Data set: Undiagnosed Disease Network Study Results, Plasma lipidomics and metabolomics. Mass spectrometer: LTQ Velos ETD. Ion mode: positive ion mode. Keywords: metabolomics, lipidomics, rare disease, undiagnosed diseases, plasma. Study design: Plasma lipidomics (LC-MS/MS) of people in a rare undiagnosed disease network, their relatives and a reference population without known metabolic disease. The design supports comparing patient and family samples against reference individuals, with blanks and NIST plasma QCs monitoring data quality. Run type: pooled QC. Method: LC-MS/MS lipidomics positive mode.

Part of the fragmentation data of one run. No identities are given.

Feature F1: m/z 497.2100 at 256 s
≤ 10 %: 167.0468 | 10–30 %: 97.0046	189.0312	241.0627	419.2195	447.1695 | 30–70 %: 197.0574	301.1562	401.2088 | > 70 %: 245.0938

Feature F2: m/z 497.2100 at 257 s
≤ 10 %: 301.1339	439.1626	441.1232 | 10–30 %: 197.0036	440.1154	447.1356	479.1548 | 30–70 %: 401.2072	465.1472 | > 70 %: 419.1729

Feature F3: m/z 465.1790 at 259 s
≤ 10 %: 331.1071	377.0502 | 30–70 %: 387.1317	409.0527 | > 70 %: 433.1054

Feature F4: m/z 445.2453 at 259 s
≤ 10 %: 197.1589	244.1285	345.3579	413.3001 | 10–30 %: 367.3279	385.6901	399.1451 | 30–70 %: 409.2462 | > 70 %: 427.3046	428.9683

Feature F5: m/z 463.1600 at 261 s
10–30 %: 275.0077	351.0389	463.1640 | > 70 %: 407.1016

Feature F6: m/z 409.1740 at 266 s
≤ 10 %: 233.1283	245.0878	351.0117	351.9686	391.2202 | 10–30 %: 352.9855 | 30–70 %: 331.0717 | > 70 %: 376.9927

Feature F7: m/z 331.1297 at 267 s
≤ 10 %: 83.0388	101.0113	181.0645	201.0690	227.0449	300.9892	313.1360 | 30–70 %: 174.9471	231.0364 | > 70 %: 275.0312

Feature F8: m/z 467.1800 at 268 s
10–30 %: 331.1303	371.1877	378.0954	411.1228 | 30–70 %: 332.1338	379.0966	389.1986 | > 70 %: 333.1358	435.1591	467.1843

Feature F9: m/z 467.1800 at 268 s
≤ 10 %: 333.0526	409.1150 | 10–30 %: 387.1244	410.0459	411.0297	433.1324 | 30–70 %: 388.1427	389.1162	434.0890 | > 70 %: 435.0693

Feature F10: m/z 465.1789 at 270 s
≤ 10 %: 331.0543	377.0296 | 30–70 %: 387.0996	409.0529 | > 70 %: 433.0674

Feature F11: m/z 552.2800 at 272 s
≤ 10 %: 283.1663	327.1339	481.1910	492.3797	493.0501	499.2749	534.7219 | 10–30 %: 409.2033	495.1688 | > 70 %: 465.1454

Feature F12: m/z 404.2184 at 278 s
10–30 %: 287.2876	344.2142	348.1685	349.0959	353.1198	368.2541	369.1991	385.4500 | > 70 %: 386.3328	387.1482

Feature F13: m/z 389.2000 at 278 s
≤ 10 %: 175.0153	176.0187	232.0808	233.0832	277.0725	331.1307 | 10–30 %: 332.1337 | 30–70 %: 389.1985 | > 70 %: 333.1357

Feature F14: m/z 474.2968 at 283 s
≤ 10 %: 293.1629	330.1684	376.9778	413.3664	442.1388 | 10–30 %: 438.1613	455.3512	456.3179	457.2141 | > 70 %: 387.0367

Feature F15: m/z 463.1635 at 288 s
≤ 10 %: 274.9912	343.2176	351.1261	403.2213	446.1488	454.8028 | 10–30 %: 445.2007 | > 70 %: 407.0803

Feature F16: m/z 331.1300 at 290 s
≤ 10 %: 275.7163 | 10–30 %: 83.0993	180.9517	208.1095	272.8855	299.1197 | 30–70 %: 231.0551	313.2244 | > 70 %: 174.9086	275.0107

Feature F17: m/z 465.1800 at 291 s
≤ 10 %: 331.0667	369.1240	377.0421	429.3802	447.2483 | 30–70 %: 387.1067	409.0312 | > 70 %: 433.0826

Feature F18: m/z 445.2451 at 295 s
≤ 10 %: 223.2293	413.1587 | 10–30 %: 385.0205	386.0662	387.1808	409.2165	428.2378	436.7481 | > 70 %: 427.2229	429.1246

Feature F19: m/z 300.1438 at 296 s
10–30 %: 153.1050	165.0278	168.0631	240.2963	244.2700	264.1133	268.9339 | 30–70 %: 90.1160 | > 70 %: 282.2538	283.1181

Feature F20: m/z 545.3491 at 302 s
10–30 %: 375.1308	393.0989	485.0860	505.1020	528.2375 | 30–70 %: 394.1315	449.2847 | > 70 %: 450.1253	489.0782	527.1928

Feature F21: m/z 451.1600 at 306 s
≤ 10 %: 231.0782	369.1829 | 10–30 %: 165.0312	339.0392 | 30–70 %: 377.0915	387.1935	433.1543	451.1647 | > 70 %: 331.1305	395.1017

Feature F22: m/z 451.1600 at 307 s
≤ 10 %: 331.1385	377.1161	394.2284 | 30–70 %: 387.1651	433.1495 | > 70 %: 395.1005

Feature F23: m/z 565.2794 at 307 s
≤ 10 %: 93.8836	169.9594	184.8492	209.0208	387.1929	433.1539	519.1719 | 10–30 %: 395.1019	509.2168 | > 70 %: 451.1643

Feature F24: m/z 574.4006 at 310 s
10–30 %: 488.6933	489.3626	514.9984	542.2341 | 30–70 %: 487.3698	517.1605	555.7924	557.2807 | > 70 %: 556.5214	565.1881

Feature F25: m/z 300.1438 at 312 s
10–30 %: 126.0809	164.9345	168.0166	200.0724	242.0984	254.1737	283.6939 | 30–70 %: 240.1946 | > 70 %: 282.2010	283.0402

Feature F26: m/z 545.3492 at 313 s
30–70 %: 137.9765	357.4004	442.7750	457.4256	485.0687	487.2780	527.3644	528.2599	536.3338 | > 70 %: 489.0910

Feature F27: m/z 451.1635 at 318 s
10–30 %: 387.1237	433.1534 | > 70 %: 395.0450

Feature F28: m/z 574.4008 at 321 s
10–30 %: 385.1831	417.1918	484.9311	487.2642	488.4819	516.2830	539.0914	555.2507 | 30–70 %: 557.1865 | > 70 %: 556.3077

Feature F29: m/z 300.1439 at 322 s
≤ 10 %: 165.0797	255.2161	265.2956	278.1203 | 10–30 %: 112.9814	167.9601	256.0826	264.2206 | > 70 %: 282.3339	283.1897

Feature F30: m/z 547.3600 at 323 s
≤ 10 %: 130.1666	150.9736	532.2250 | 10–30 %: 133.0863	234.9071	269.1388	386.8161	466.7819 | 30–70 %: 306.8513 | > 70 %: 284.8696

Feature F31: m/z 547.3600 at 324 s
10–30 %: 448.8353	485.7614	488.3704	489.1318	515.3549 | 30–70 %: 284.7313	528.5089 | > 70 %: 487.1879	529.3994	530.2811

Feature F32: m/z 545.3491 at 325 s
10–30 %: 340.9996	375.7010	491.1587	499.1137	513.3915 | 30–70 %: 489.1184	508.9444	526.4127	536.3806 | > 70 %: 527.5358

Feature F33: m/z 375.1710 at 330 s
30–70 %: 263.0468	375.1721 | > 70 %: 319.1092

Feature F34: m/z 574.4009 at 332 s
10–30 %: 513.7720	539.3218 | 30–70 %: 471.2184	487.4570	514.4711	538.4611	555.5941	565.5195 | > 70 %: 556.3865	557.4089

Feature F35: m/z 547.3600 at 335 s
10–30 %: 284.8815	427.1831	463.0435	505.2812	538.4129 | 30–70 %: 449.0978	488.1970	529.4012	530.3077 | > 70 %: 487.2154

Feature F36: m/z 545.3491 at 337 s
30–70 %: 349.3421	371.2989	408.9433	433.0229	459.3268	487.3154	527.3250	534.5505 | > 70 %: 466.2655	536.3882

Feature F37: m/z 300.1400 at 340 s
10–30 %: 168.1408	172.1887	183.1878	227.1039	230.2666	240.1621	240.9588	255.3006	265.1271 | > 70 %: 283.2208

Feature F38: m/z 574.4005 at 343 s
10–30 %: 432.3062	475.8990	488.2272	536.1850	539.0082	542.2903 | 30–70 %: 487.1401	557.3790	565.1985 | > 70 %: 556.3917

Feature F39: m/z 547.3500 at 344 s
10–30 %: 284.9856	448.8748	459.3301	489.1909	511.4083	528.5054	538.3038 | 30–70 %: 529.3359 | > 70 %: 487.1438	530.2399

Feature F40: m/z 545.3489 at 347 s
10–30 %: 137.9616	187.2336	431.4151 | 30–70 %: 263.1721	355.1277	357.0715	407.2904	433.0910	536.2454 | > 70 %: 460.2877

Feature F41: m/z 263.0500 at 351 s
≤ 10 %: 121.1012	123.1312	151.1150	163.1862	165.0065	171.0305	179.1543	203.0707 | 10–30 %: 231.1190 | > 70 %: 245.1652

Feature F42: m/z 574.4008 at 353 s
10–30 %: 277.1850	431.1118	452.5022	455.1713	539.3912	565.3646 | 30–70 %: 487.4962	574.4024 | > 70 %: 556.4456	557.4094

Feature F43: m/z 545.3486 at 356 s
≤ 10 %: 331.3752 | 10–30 %: 287.1651	355.0486	462.3699	471.0480	509.4087	525.2174 | 30–70 %: 186.0407	484.9465 | > 70 %: 527.4395

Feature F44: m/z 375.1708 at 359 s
30–70 %: 263.0466	375.1719 | > 70 %: 319.1090

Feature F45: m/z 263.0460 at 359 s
≤ 10 %: 121.0262	163.1763	164.8682	181.1765	203.2325	205.1650	244.1704 | 10–30 %: 134.9800	189.1816 | > 70 %: 245.2262

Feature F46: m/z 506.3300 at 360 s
≤ 10 %: 333.1145	375.1668	488.3022 | 10–30 %: 184.0726 | 30–70 %: 376.1750	377.1781	432.2371 | > 70 %: 433.2404	489.3031

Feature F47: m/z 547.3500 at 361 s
≤ 10 %: 284.9855	317.2776	371.3207	459.3369	488.1834	489.3704 | 10–30 %: 538.3099 | 30–70 %: 529.1257	530.4347 | > 70 %: 487.2310

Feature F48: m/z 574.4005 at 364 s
30–70 %: 455.2291	472.9886	485.1862	486.2869	488.3808	504.7003	556.4049	557.2746 | > 70 %: 487.2606	555.6927

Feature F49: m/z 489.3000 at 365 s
≤ 10 %: 376.1855	377.1621	431.3445 | 10–30 %: 432.2359 | 30–70 %: 433.2137 | > 70 %: 472.3213

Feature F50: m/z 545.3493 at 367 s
10–30 %: 486.3398 | 30–70 %: 399.3106	418.3153	483.9954	487.1297	518.5953	528.1646 | > 70 %: 485.0410	489.0454	527.3248

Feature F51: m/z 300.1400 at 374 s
10–30 %: 127.9572	168.0170	198.9665	240.0935	241.1178	254.2330	285.3548 | > 70 %: 264.3023	282.3213	283.1204

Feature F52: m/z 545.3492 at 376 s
≤ 10 %: 117.9706	163.0046	176.0139	344.8240	369.4306	442.7648	446.0424	527.4084 | 10–30 %: 185.0771 | > 70 %: 184.0732

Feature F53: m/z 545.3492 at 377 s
≤ 10 %: 482.9045	509.1996 | 10–30 %: 185.0880	485.1090	487.3974	526.5471	528.2688	545.3432 | > 70 %: 183.9692	527.2304

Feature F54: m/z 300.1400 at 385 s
10–30 %: 109.0910	136.9877	168.1824	228.9742	239.9590	264.0232	268.2395	284.1707 | 30–70 %: 282.2396 | > 70 %: 283.2921

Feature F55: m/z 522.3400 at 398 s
≤ 10 %: 104.1066	504.3347	522.3466 | 10–30 %: 186.0775 | 30–70 %: 185.0767 | > 70 %: 184.0730

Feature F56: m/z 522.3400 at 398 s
≤ 10 %: 485.3601	486.3238	502.3044 | 10–30 %: 185.9916	503.4082 | 30–70 %: 184.9921 | > 70 %: 183.9888	504.2750

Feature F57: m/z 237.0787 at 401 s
≤ 10 %: 163.0670	205.1139 | 10–30 %: 104.9893	159.0746	177.1069	191.1914	209.0604	218.0651 | 30–70 %: 104.0152 | > 70 %: 219.0513

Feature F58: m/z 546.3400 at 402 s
≤ 10 %: 485.2064 | 10–30 %: 105.1101	186.0775	528.3345 | 30–70 %: 104.1067	185.0767	546.3451 | > 70 %: 184.0731

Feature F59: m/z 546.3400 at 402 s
≤ 10 %: 185.9616	485.1030	526.2878 | 10–30 %: 184.9713 | 30–70 %: 183.9745	529.2434 | > 70 %: 527.2690	528.2375

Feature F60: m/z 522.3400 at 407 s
≤ 10 %: 185.9635	502.3062 | 10–30 %: 183.9892	184.9872	503.3010 | > 70 %: 504.2595

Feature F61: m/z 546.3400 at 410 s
≤ 10 %: 133.0854	487.2596 | 10–30 %: 105.1100	186.0774	528.3341 | 30–70 %: 104.1067	185.0766	546.3453 | > 70 %: 184.0730

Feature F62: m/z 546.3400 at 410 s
≤ 10 %: 185.0342	186.0518	434.2184	485.2939	487.3555	526.3598 | 10–30 %: 184.0064	527.3680 | 30–70 %: 529.3392 | > 70 %: 528.3394

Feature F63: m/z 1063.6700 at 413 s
≤ 10 %: 502.3299	542.3210 | 10–30 %: 483.2472	485.2535	543.3242 | 30–70 %: 484.2511	520.3391	544.3381 | > 70 %: 104.1067	184.0730

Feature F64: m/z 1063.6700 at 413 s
≤ 10 %: 483.1963	484.2193 | 10–30 %: 502.3008	526.2992	542.2639	623.3900	647.3719 | 30–70 %: 520.2850	543.2978 | > 70 %: 544.2867

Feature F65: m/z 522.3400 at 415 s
≤ 10 %: 106.1105	339.2806 | 10–30 %: 105.1100	186.0775	504.3350	522.3456 | 30–70 %: 104.1068	185.0768 | > 70 %: 184.0732

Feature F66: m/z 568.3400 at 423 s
≤ 10 %: 104.1068	184.0732	375.2496 | 10–30 %: 363.2891	385.2710	456.2204 | 30–70 %: 146.9817	455.2168	568.3404 | > 70 %: 509.2633

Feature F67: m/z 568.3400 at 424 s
≤ 10 %: 385.2309	456.1528	550.2581 | 10–30 %: 455.1670 | > 70 %: 509.1715

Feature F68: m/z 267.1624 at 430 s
10–30 %: 123.0580	177.0872	203.0599	209.1375	211.1399	231.1889	240.1875	258.7729 | 30–70 %: 169.0829 | > 70 %: 249.1430

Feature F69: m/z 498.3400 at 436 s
≤ 10 %: 104.1067	480.3354	498.3458 | 30–70 %: 185.0768	186.0775 | > 70 %: 184.0732

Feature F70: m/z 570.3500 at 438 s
≤ 10 %: 371.3110	510.2418	511.2700 | 10–30 %: 183.9988	553.3669 | > 70 %: 552.3173

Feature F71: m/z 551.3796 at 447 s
≤ 10 %: 104.1067	368.3149 | 10–30 %: 551.3807 | 30–70 %: 346.3326 | > 70 %: 146.9816	492.3074

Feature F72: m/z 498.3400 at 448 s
≤ 10 %: 479.3324 | 10–30 %: 105.1101	186.0776	480.3349 | 30–70 %: 104.1068	185.0769	498.3453 | > 70 %: 184.0733

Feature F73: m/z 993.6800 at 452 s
≤ 10 %: 478.3290	479.3325	480.3349 | 10–30 %: 105.1100	185.0767 | 30–70 %: 104.1067	496.3396	498.3449 | > 70 %: 184.0731	497.3426

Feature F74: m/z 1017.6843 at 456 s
≤ 10 %: 124.9997	478.3292	522.3555 | 10–30 %: 104.1068	496.3395 | > 70 %: 184.0731

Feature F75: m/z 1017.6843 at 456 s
≤ 10 %: 510.3107	520.2484	521.4864	536.2181	679.3550 | 10–30 %: 478.2681	504.3510 | 30–70 %: 625.3329 | > 70 %: 496.2633	522.2915

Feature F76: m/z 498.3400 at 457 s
≤ 10 %: 315.2797 | 10–30 %: 105.1100	480.3349 | 30–70 %: 104.1067	185.0767	186.0775	498.3451 | > 70 %: 184.0731

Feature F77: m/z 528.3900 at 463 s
10–30 %: 184.0379	510.3994 | > 70 %: 511.3955

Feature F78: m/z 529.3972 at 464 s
≤ 10 %: 105.1100	258.1097	347.3362 | 10–30 %: 185.0768	512.3917 | 30–70 %: 104.1068 | > 70 %: 184.0732

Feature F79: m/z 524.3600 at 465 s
≤ 10 %: 184.9935	186.0158	504.3235 | 10–30 %: 184.0294	505.3363 | > 70 %: 506.3167

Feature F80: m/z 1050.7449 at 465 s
≤ 10 %: 124.9997	258.1098	504.3448	511.3885	523.3582	530.4010 | 30–70 %: 104.1067	522.3553	529.3988 | > 70 %: 184.0731

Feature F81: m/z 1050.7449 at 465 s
≤ 10 %: 523.2206	536.2861	543.3066 | 10–30 %: 504.2772	511.3112	625.3591	632.3908 | > 70 %: 522.2618	529.2747

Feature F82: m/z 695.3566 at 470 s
10–30 %: 496.1941	545.3292	555.4269	651.3521 | 30–70 %: 333.2659	565.3572	637.2822	663.1286	677.4261 | > 70 %: 184.0715

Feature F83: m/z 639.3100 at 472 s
≤ 10 %: 337.0227	338.0266	393.0859	394.0894	395.0906 | 10–30 %: 526.1832	527.1854	582.2451	639.3112 | > 70 %: 583.2476

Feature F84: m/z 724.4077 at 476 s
≤ 10 %: 534.1973	621.3023	660.4714 | 10–30 %: 184.0469	637.2621	659.3783	677.2778	692.5927	707.4802 | > 70 %: 638.3759

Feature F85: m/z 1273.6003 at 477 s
≤ 10 %: 337.0272	344.9082	469.0828	522.5410	667.0188	792.2100 | 10–30 %: 393.0869	525.1803 | 30–70 %: 637.3050 | > 70 %: 581.2425

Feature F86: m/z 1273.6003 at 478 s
≤ 10 %: 469.0595 | 10–30 %: 525.1396 | 30–70 %: 581.1962 | > 70 %: 637.2446

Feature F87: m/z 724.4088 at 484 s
30–70 %: 668.1062	675.0198	706.4406 | > 70 %: 574.4175	621.1417	637.3002	638.4062	639.3936	664.6262	707.5509

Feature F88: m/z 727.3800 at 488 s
≤ 10 %: 557.2078	614.2727 | 10–30 %: 369.1821	670.3348	727.3849 | 30–70 %: 613.2681 | > 70 %: 669.3310

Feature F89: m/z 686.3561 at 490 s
10–30 %: 184.0724	226.0633	245.0937	255.2335	466.9296	468.1420	498.9823 | 30–70 %: 230.0922	401.2090 | > 70 %: 386.2095

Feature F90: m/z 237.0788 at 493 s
≤ 10 %: 94.9660	123.1456	135.1072	177.1721	181.0493	191.1469	219.9362 | 10–30 %: 104.0372	105.0831 | > 70 %: 219.1768

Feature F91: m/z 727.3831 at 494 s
≤ 10 %: 91.9325	156.0279	276.0791	405.1394	626.7189	716.4802 | 10–30 %: 369.1826	557.2159 | > 70 %: 613.2672	669.3307

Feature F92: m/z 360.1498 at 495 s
≤ 10 %: 109.1006	181.1955	237.1688	270.3388	326.3709 | 10–30 %: 315.2715	342.0974 | 30–70 %: 283.2386 | > 70 %: 311.1539	343.1711

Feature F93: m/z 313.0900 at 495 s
30–70 %: 208.0323	209.0284	223.0272	224.0273	241.0376	242.0380	243.0340 | > 70 %: 225.0417	226.0430	227.0392

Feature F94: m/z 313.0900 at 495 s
≤ 10 %: 225.9966	241.0371 | 10–30 %: 207.0287	207.9718	223.9328	227.0246	243.0162 | 30–70 %: 223.0047 | > 70 %: 208.9597	224.9869

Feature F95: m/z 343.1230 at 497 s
10–30 %: 261.1771	281.0988	282.2890	284.9749 | 30–70 %: 223.0209	243.1768	255.2069	273.2164	300.9921 | > 70 %: 325.3272

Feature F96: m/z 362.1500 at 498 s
10–30 %: 100.9438	152.8589	168.8791	241.9548	274.2912	302.6890 | > 70 %: 284.0646

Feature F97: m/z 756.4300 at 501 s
≤ 10 %: 634.6983	635.4751	658.6051	671.3048	713.3432	747.9728 | 10–30 %: 738.4679	739.3660	747.2171 | > 70 %: 669.1699

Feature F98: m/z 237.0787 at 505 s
≤ 10 %: 109.0392	159.9821	167.1610	172.1299 | 10–30 %: 99.0013	104.0896	105.1033	177.1548	209.0334 | > 70 %: 219.1830

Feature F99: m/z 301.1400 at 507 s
≤ 10 %: 164.8392	171.0997	185.1299	189.0498	245.1192	255.2282	269.2093	284.2515 | 10–30 %: 283.1158 | > 70 %: 240.2522

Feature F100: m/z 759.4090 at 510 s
≤ 10 %: 185.0772	189.0312	241.0626	301.1568	371.1981	661.4440 | 10–30 %: 184.0731	245.0937	701.3573 | > 70 %: 401.2084
